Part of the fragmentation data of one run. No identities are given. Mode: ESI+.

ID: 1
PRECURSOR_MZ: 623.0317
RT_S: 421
269.9232: 0.04
289.9308: 0.05
290.9134: 0.05
331.9440: 0.10
351.9501: 0.07
393.9635: 0.23
413.9715: 0.11
415.9656: 0.12
455.9823: 0.20
457.9763: 0.06
475.9904: 0.21
477.9852: 0.35
540.0041: 0.98
541.0068: 0.10
558.0139: 0.32
623.0312: 1.00
$$$$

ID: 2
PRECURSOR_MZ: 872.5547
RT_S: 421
299.2457: 0.01
742.4292: 0.01
816.5037: 0.02
817.4935: 0.02
818.5046: 0.01
872.5539: 1.00
$$$$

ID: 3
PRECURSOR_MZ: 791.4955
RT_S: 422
661.3595: 0.01
679.3685: 0.01
735.4328: 0.05
736.4351: 0.02
737.4381: 0.01
791.4955: 1.00
$$$$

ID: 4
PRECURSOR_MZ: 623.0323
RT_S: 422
289.9313: 0.06
331.9428: 0.10
351.9502: 0.08
353.9473: 0.04
393.9632: 0.22
413.9708: 0.13
415.9669: 0.12
455.9831: 0.18
457.9790: 0.07
475.9896: 0.23
477.9855: 0.41
540.0037: 1.00
541.0053: 0.09
558.0144: 0.31
623.0313: 0.97
$$$$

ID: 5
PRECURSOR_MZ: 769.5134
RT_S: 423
181.0286: 0.10
241.0698: 0.13
259.0820: 0.10
269.0668: 0.40
271.0818: 0.10
287.0782: 0.34
289.0938: 0.17
305.0906: 0.20
315.0754: 0.60
315.1455: 0.09
316.0781: 0.19
317.0900: 0.17
333.0861: 1.00
334.0897: 0.20
335.0983: 0.09
343.1425: 0.33
351.0970: 0.44
352.1019: 0.11
361.0826: 0.24
361.1582: 0.12
362.0835: 0.08
371.1408: 0.33
379.0938: 0.65
380.0986: 0.11
389.1520: 0.69
390.1551: 0.12
407.1651: 0.18
417.1461: 0.08
417.2212: 0.17
435.1587: 0.28
436.1651: 0.07
445.2168: 0.57
446.2215: 0.17
463.2321: 0.14
509.2344: 0.09
519.2912: 0.17
$$$$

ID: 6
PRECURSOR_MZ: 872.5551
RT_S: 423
194.9844: 0.02
740.4464: 0.01
791.4946: 0.03
816.4911: 0.03
817.4879: 0.02
819.5211: 0.01
872.5531: 1.00
$$$$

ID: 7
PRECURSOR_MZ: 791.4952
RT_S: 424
661.3578: 0.01
735.4327: 0.05
736.4349: 0.02
737.4395: 0.01
791.4953: 1.00
$$$$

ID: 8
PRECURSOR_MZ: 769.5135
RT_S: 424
181.0282: 0.11
241.0706: 0.15
261.0988: 0.09
269.0670: 0.41
271.0831: 0.09
287.0780: 0.36
289.0933: 0.15
305.0904: 0.23
315.0736: 0.62
315.1466: 0.13
316.0783: 0.14
317.0888: 0.13
333.0867: 1.00
334.0901: 0.20
335.0992: 0.11
343.1449: 0.40
344.1462: 0.11
351.0977: 0.51
352.1001: 0.09
361.0853: 0.24
361.1549: 0.15
371.1400: 0.36
372.1426: 0.12
379.0947: 0.56
380.0963: 0.14
389.1522: 0.66
390.1551: 0.17
407.1638: 0.11
417.2222: 0.28
435.1586: 0.18
436.1618: 0.09
445.2169: 0.62
446.2188: 0.19
463.2271: 0.15
491.2951: 0.10
519.2935: 0.16
$$$$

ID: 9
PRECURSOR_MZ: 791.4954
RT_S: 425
661.3544: 0.01
735.4318: 0.05
736.4350: 0.02
737.4347: 0.01
791.4950: 1.00
$$$$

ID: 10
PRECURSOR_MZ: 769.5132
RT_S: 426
181.0293: 0.12
241.0706: 0.27
259.0829: 0.09
269.0673: 1.00
270.0709: 0.21
271.0833: 0.15
287.0800: 0.39
289.0956: 0.16
297.0645: 0.10
305.0907: 0.18
315.0737: 0.60
315.1483: 0.21
317.0907: 0.09
333.0870: 0.72
334.0904: 0.17
343.1442: 0.62
344.1478: 0.13
351.1008: 0.42
361.0811: 0.12
361.1562: 0.10
371.1414: 0.63
372.1448: 0.11
379.0966: 0.40
380.1005: 0.11
389.1527: 0.48
389.2254: 0.17
390.1562: 0.09
417.2196: 0.57
418.2256: 0.11
435.1582: 0.14
445.2172: 0.58
446.2179: 0.20
463.2274: 0.17
491.2958: 0.19
519.2932: 0.33
520.2948: 0.13
$$$$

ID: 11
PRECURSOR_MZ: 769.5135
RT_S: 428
194.9839: 0.07
225.0722: 0.05
227.0548: 0.08
241.0701: 0.34
269.0668: 1.00
270.0699: 0.24
271.0851: 0.06
287.0768: 0.36
287.1495: 0.10
297.0602: 0.06
305.0943: 0.08
315.0745: 0.19
315.1468: 0.28
316.1509: 0.05
333.0883: 0.10
343.1433: 0.51
344.1473: 0.12
361.1559: 0.11
371.1418: 0.30
372.1454: 0.05
379.0924: 0.11
389.1541: 0.13
389.2275: 0.12
390.1586: 0.07
399.2119: 0.07
417.2202: 0.56
418.2265: 0.16
435.1596: 0.07
445.2175: 0.21
446.2241: 0.10
463.2314: 0.08
491.2951: 0.24
492.2999: 0.07
519.2921: 0.24
520.2968: 0.07
766.5157: 0.07
$$$$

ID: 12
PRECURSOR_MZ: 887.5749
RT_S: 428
194.9847: 0.04
323.0833: 0.01
523.4767: 0.02
524.4781: 0.01
645.3455: 0.08
646.3588: 0.02
685.4412: 0.01
717.4670: 0.02
739.4498: 0.01
887.5762: 1.00
$$$$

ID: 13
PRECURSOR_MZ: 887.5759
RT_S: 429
194.9818: 0.06
524.4846: 0.02
631.3442: 0.03
645.3461: 0.09
646.3499: 0.04
647.3514: 0.02
717.4717: 0.07
739.4545: 0.02
885.5736: 0.02
887.5754: 1.00
$$$$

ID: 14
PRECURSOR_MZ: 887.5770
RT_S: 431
194.9826: 0.06
299.2506: 0.02
323.0872: 0.01
523.4772: 0.01
631.3253: 0.03
632.3281: 0.01
645.3434: 0.08
646.3483: 0.03
659.3568: 0.03
717.4603: 0.02
739.4460: 0.01
887.5753: 1.00
$$$$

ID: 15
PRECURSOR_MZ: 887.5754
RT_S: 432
194.9838: 0.05
257.1341: 0.02
524.4634: 0.02
645.3471: 0.07
646.3414: 0.02
717.4747: 0.04
885.5549: 0.02
887.5748: 1.00
$$$$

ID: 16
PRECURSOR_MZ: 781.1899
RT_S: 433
124.0607: 0.02
223.0468: 0.04
224.0488: 0.02
225.0271: 0.04
281.0339: 0.01
284.0284: 0.02
284.9991: 0.02
286.9980: 0.02
299.0476: 0.05
300.0552: 0.04
301.0471: 0.06
341.0267: 0.02
355.0588: 0.08
356.0625: 0.07
357.0563: 0.11
358.0572: 0.02
359.0222: 0.06
360.0183: 0.02
361.0207: 0.04
371.0929: 0.03
372.0937: 0.03
373.0880: 0.04
429.0888: 0.02
431.0790: 0.03
432.0753: 0.02
504.1022: 0.02
781.1910: 1.00
$$$$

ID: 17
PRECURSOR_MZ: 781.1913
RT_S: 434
124.0602: 0.01
167.0332: 0.01
223.0461: 0.05
224.0438: 0.02
225.0451: 0.01
267.9856: 0.01
281.0408: 0.02
283.0341: 0.01
283.2553: 0.01
284.9947: 0.03
285.9989: 0.03
286.9932: 0.03
299.0503: 0.07
300.0512: 0.05
301.0489: 0.04
341.0082: 0.01
343.0106: 0.01
355.0621: 0.13
356.0613: 0.11
357.0603: 0.11
358.0625: 0.01
359.0199: 0.04
360.0144: 0.03
361.0189: 0.04
371.0899: 0.06
372.0891: 0.04
373.0901: 0.04
374.0974: 0.01
417.0263: 0.01
429.0801: 0.02
430.0813: 0.01
431.0793: 0.03
551.3272: 0.01
663.4567: 0.01
779.5026: 0.01
781.1899: 1.00
$$$$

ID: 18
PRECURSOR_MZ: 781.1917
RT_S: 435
124.0588: 0.02
167.0327: 0.01
223.0455: 0.05
224.0466: 0.02
225.0406: 0.03
227.0233: 0.01
266.9868: 0.01
281.0375: 0.03
284.9979: 0.03
285.9975: 0.02
286.9928: 0.02
297.0673: 0.02
299.0493: 0.10
300.0512: 0.05
301.0492: 0.04
341.0078: 0.02
342.0088: 0.01
343.0015: 0.01
355.0599: 0.11
356.0622: 0.12
357.0616: 0.09
358.0608: 0.03
359.0172: 0.06
360.0202: 0.05
361.0185: 0.07
362.0195: 0.01
371.0908: 0.03
372.0926: 0.04
373.0889: 0.03
429.0807: 0.02
430.0872: 0.03
431.0786: 0.04
432.0824: 0.02
663.4583: 0.01
779.4922: 0.01
781.1907: 1.00
$$$$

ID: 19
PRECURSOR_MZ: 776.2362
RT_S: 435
73.0135: 0.06
149.0202: 0.09
167.0355: 0.07
194.9850: 0.09
223.0457: 0.35
224.0462: 0.06
225.0245: 0.18
239.0789: 0.05
266.9832: 0.08
281.0389: 0.14
284.9972: 0.27
286.0049: 0.06
286.9912: 0.05
297.0688: 0.10
299.0497: 0.44
300.0494: 0.10
301.0481: 0.06
303.0108: 0.04
341.0095: 0.11
355.0599: 1.00
356.0613: 0.35
357.0563: 0.23
359.0205: 0.44
360.0193: 0.16
361.0175: 0.11
371.0930: 0.40
372.0921: 0.11
373.0847: 0.04
415.0277: 0.08
416.0292: 0.06
429.0817: 0.20
430.0821: 0.09
431.0764: 0.04
445.1104: 0.10
447.1080: 0.05
503.1058: 0.04
$$$$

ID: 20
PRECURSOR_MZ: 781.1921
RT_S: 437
124.0619: 0.01
149.0219: 0.02
167.0322: 0.02
223.0471: 0.06
224.0478: 0.01
225.0303: 0.03
226.0254: 0.02
268.9795: 0.02
281.0385: 0.03
282.0393: 0.02
284.9959: 0.06
285.9970: 0.02
286.9933: 0.02
299.0480: 0.07
300.0512: 0.05
301.0470: 0.03
303.0031: 0.01
342.0085: 0.01
355.0609: 0.13
356.0596: 0.07
357.0604: 0.10
358.0606: 0.03
359.0205: 0.05
360.0179: 0.03
361.0161: 0.06
362.0182: 0.02
371.0887: 0.02
372.0941: 0.03
373.0868: 0.04
374.0883: 0.02
429.0835: 0.02
430.0820: 0.02
431.0796: 0.03
432.0772: 0.02
607.3900: 0.02
781.1920: 1.00
$$$$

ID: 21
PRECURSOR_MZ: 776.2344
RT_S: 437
73.0129: 0.08
149.0216: 0.06
167.0325: 0.12
194.9837: 0.08
223.0450: 0.27
224.0494: 0.09
225.0259: 0.10
266.9890: 0.06
281.0382: 0.10
282.0375: 0.04
284.9995: 0.28
285.9976: 0.05
286.9950: 0.06
297.0712: 0.12
299.0502: 0.48
300.0491: 0.11
301.0480: 0.10
341.0076: 0.08
342.0107: 0.06
343.0088: 0.04
355.0606: 1.00
356.0615: 0.35
357.0597: 0.18
358.0637: 0.06
359.0178: 0.34
360.0189: 0.08
361.0167: 0.10
371.0925: 0.22
372.0952: 0.09
373.0811: 0.04
415.0314: 0.09
429.0814: 0.21
430.0874: 0.07
431.0850: 0.06
445.1212: 0.06
446.1129: 0.05
$$$$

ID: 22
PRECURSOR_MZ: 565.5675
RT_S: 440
281.2801: 0.14
282.2657: 1.00
283.2689: 0.21
284.2748: 0.08
299.2918: 0.07
309.3148: 0.14
310.2997: 0.79
311.3006: 0.25
312.3065: 0.06
327.3261: 0.12
328.3285: 0.05
565.5645: 0.07
$$$$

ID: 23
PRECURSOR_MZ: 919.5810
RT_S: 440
123.0154: 0.01
198.9592: 0.01
685.4327: 0.01
863.5234: 0.02
864.5122: 0.01
916.2058: 0.01
917.5687: 0.02
919.5806: 1.00
$$$$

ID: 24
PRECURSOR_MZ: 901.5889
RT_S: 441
194.9814: 0.03
325.1053: 0.02
359.1045: 0.03
387.1021: 0.04
390.1297: 0.02
397.1554: 0.02
406.1144: 0.02
433.1110: 0.02
434.1094: 0.02
443.1725: 0.04
444.1618: 0.02
461.1725: 0.02
499.2220: 0.03
508.1865: 0.02
564.2498: 0.02
573.3066: 0.04
631.3343: 0.02
645.3411: 0.04
646.3576: 0.03
659.3722: 0.04
901.5908: 1.00
$$$$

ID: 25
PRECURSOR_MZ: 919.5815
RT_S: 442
685.4429: 0.01
863.5155: 0.03
864.5298: 0.01
916.2093: 0.01
919.5813: 1.00
$$$$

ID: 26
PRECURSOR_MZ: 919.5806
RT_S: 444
753.4645: 0.01
789.4337: 0.01
863.5194: 0.02
864.5261: 0.01
919.5801: 1.00
$$$$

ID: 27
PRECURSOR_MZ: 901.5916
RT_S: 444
194.9839: 0.02
341.0934: 0.03
369.0825: 0.02
369.1631: 0.02
387.0971: 0.03
388.1000: 0.03
389.1136: 0.03
397.1604: 0.06
398.1617: 0.02
405.1064: 0.03
406.1117: 0.02
415.1754: 0.03
433.1084: 0.04
443.1596: 0.05
451.1195: 0.02
461.1793: 0.03
462.1749: 0.03
472.2319: 0.03
489.1618: 0.02
499.2301: 0.06
500.2248: 0.02
517.2410: 0.04
518.2510: 0.04
573.2984: 0.04
574.3227: 0.03
617.3307: 0.02
631.3297: 0.02
645.3466: 0.07
646.3458: 0.02
659.3545: 0.04
901.5909: 1.00
$$$$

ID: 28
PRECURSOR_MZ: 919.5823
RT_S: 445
685.4354: 0.01
753.4665: 0.01
863.5186: 0.03
864.5172: 0.02
916.2007: 0.01
919.5811: 1.00
$$$$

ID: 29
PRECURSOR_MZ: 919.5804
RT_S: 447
284.8024: 0.02
298.1236: 0.02
753.4741: 0.02
864.5215: 0.02
915.6036: 0.03
916.6047: 0.03
919.5790: 1.00
$$$$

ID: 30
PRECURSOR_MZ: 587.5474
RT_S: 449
80.9155: 0.03
437.1906: 0.06
545.3616: 0.04
558.0156: 0.06
586.0460: 0.02
587.5489: 1.00
$$$$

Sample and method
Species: Staphylococcus sp.
Mass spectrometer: impact HD
Study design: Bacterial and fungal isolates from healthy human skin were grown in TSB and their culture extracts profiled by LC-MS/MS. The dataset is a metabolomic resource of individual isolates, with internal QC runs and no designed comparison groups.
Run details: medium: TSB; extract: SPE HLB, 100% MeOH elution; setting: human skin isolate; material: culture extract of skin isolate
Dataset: Human Skin Microbiome Isolates
